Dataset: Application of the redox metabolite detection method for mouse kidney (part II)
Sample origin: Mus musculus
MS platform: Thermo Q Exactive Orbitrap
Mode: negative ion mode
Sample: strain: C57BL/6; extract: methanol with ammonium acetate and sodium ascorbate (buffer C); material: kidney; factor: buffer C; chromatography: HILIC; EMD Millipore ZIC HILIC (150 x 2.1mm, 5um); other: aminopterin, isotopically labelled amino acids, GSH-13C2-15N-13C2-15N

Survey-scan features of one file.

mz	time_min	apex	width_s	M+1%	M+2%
369.198	14.74	7.8e4	9	-	-
129.019	14.79	4.5e5	57	-	-
131.083	14.79	3.4e5	16	-	-
99.926	14.79	9.5e4	28	-	-
232.976	14.79	8.1e4	3	-	-
183.113	14.81	2.1e5	27	-	-
290.945	14.81	1.6e5	74	-	-
156.921	14.81	1.1e5	132	-	-
178.060	14.84	1.0e5	25	-	-
84.009	14.86	7.1e5	9	-	-
90.971	14.86	5.0e5	9	-	-
240.871	14.86	1.5e5	39	-	-
94.993	14.89	3.2e5	113	-	-
143.108	14.96	6.7e5	16	-	-
84.009	15.04	7.8e5	73	3	-
196.903	15.04	3.3e5	196	-	-
138.942	15.04	1.1e5	232	-	-
237.871	15.04	9.2e4	51	-	-
290.894	15.04	8.0e4	63	-	-
100.986	15.06	7.8e5	9	-	-
178.903	15.09	1.3e5	165	-	-
298.914	15.09	1.0e5	55	-	-
91.022	15.11	5.2e5	22	-	-
114.934	15.14	4.9e5	12	-	-
94.993	15.14	3.4e5	13	-	-
224.916	15.16	1.2e5	54	-	-
320.896	15.19	8.5e4	16	-	-
89.024	15.21	3.6e5	127	-	-
121.041	15.21	9.5e4	270	-	-
147.030	15.24	2.2e5	52	-	-
283.264	15.24	1.5e5	4	31	-
99.926	15.24	8.0e4	13	-	-
122.968	15.29	4.8e5	73	-	-
122.968	15.36	4.6e5	16	-	-
274.880	15.39	1.4e5	48	-	-
90.971	15.44	5.3e5	28	-	-
350.861	15.46	1.7e5	105	-	-
185.155	15.49	7.8e4	63	-	-
143.108	15.51	7.1e5	15	-	-
76.970	15.51	3.5e5	43	-	-
118.927	15.51	2.9e5	12	-	-
74.994	15.54	1.1e5	304	-	-
91.022	15.56	5.6e5	36	-	-
180.958	15.56	1.3e5	258	-	-
96.977	15.61	1.6e5	33	-	-
290.894	15.61	7.9e4	15	-	-
204.913	15.64	1.7e5	381	-	-
145.014	15.66	9.7e4	48	-	-
234.872	15.66	8.4e4	12	-	-
105.936	15.71	1.2e5	120	-	-
99.926	15.71	8.4e4	60	-	-
143.108	15.79	6.7e5	28	-	-
90.971	15.79	4.9e5	10	-	-
129.019	15.79	3.7e5	174	-	-
118.927	15.79	2.8e5	61	-	-
122.968	15.81	5.0e5	15	-	-
238.870	15.81	9.1e4	100	-	-
121.029	15.83	4.8e5	145	-	-
222.915	15.83	3.6e5	271	-	-
115.076	15.86	4.9e5	31	-	-
96.978	15.88	1.6e5	19	-	-
154.960	15.88	8.7e4	36	-	-
147.030	16.08	2.1e5	162	-	-
99.009	16.11	9.7e4	22	-	-
154.960	16.11	9.0e4	16	-	-
122.968	16.13	4.5e5	16	-	-
84.009	16.18	7.0e5	13	5	-
96.977	16.23	1.5e5	12	-	-
232.925	16.31	1.0e5	7	-	-
143.108	16.33	6.7e5	31	-	-
158.944	16.36	8.7e4	93	-	-
145.014	16.36	8.0e4	88	-	-
99.009	16.46	1.1e5	196	-	-
94.993	16.51	5.4e5	82	-	-
115.076	16.51	4.6e5	37	-	-
117.929	16.53	8.0e5	7	-	-
122.968	16.53	4.9e5	30	-	-
100.986	16.56	7.5e5	6	-	-
96.977	16.63	1.4e5	7	-	-
75.009	16.66	1.3e5	91	-	-
96.970	16.71	2.7e5	154	-	-
115.076	16.78	4.5e5	48	-	-
118.927	16.78	2.1e5	106	-	-
94.993	16.81	5.4e5	6	-	-
90.971	16.86	4.8e5	7	-	-
143.108	16.88	6.3e5	13	-	-
121.030	16.88	4.7e5	30	-	-
96.978	16.91	1.5e5	21	-	-
94.993	17.03	5.9e5	13	-	-
117.929	17.06	7.2e5	12	-	-
122.968	17.06	4.7e5	22	-	-
90.971	17.08	5.6e5	18	-	-
158.127	17.08	8.1e4	102	-	-
143.108	17.11	7.2e5	16	-	-
156.943	17.16	5.1e5	381	-	-
138.911	17.18	1.0e5	120	-	-
96.977	17.23	1.6e5	27	-	-
406.903	17.26	2.3e5	186	-	-
143.108	17.31	7.3e5	30	-	-
117.929	17.36	6.8e5	21	-	-
